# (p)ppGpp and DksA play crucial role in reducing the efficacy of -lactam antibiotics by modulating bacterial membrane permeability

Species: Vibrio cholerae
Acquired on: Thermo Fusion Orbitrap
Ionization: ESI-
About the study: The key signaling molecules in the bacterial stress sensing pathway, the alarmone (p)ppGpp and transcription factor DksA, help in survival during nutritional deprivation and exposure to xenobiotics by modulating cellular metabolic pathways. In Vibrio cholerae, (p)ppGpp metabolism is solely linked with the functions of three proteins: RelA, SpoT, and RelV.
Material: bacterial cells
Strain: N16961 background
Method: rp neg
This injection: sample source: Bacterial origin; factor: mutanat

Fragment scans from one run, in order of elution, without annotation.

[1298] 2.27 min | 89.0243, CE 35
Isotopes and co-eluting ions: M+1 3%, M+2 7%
strong (>30%): 89.024
medium (5-30%): 61.944 67.055 76.981

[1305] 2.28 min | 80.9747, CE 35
strong (>30%): 53.713 54.332 54.375 56.252

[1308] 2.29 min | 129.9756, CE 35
strong (>30%): 61.988
weak (<5%): 50.055 72.948

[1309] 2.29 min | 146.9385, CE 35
strong (>30%): 61.988

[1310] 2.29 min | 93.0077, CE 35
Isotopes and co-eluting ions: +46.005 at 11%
strong (>30%): 51.374 53.664 64.215

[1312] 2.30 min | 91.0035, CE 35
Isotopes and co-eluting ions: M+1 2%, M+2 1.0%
strong (>30%): 52.025 52.031 56.796 58.804 60.377 63.651 65.299 88.273

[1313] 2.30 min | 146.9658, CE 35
strong (>30%): 61.988

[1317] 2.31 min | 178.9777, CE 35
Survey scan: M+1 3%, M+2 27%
strong (>30%): 90.998 134.988
medium (5-30%): 71.947 165.134

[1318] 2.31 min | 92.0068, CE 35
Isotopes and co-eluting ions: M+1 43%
strong (>30%): 50.262 50.600 52.967 54.274 58.358 61.652 62.407 64.440 76.337 80.980 84.631 87.225 89.168

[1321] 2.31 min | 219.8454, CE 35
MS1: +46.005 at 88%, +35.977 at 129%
strong (>30%): 65.030 129.867 172.214 188.051

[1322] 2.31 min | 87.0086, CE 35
strong (>30%): 52.803 59.786 60.816 63.342 67.874

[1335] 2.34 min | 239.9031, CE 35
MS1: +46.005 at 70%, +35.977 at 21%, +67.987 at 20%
strong (>30%): 58.127 63.650 65.197 66.194 66.605 75.755 78.659 88.117 90.986 97.488 98.936 121.237 129.535 136.701
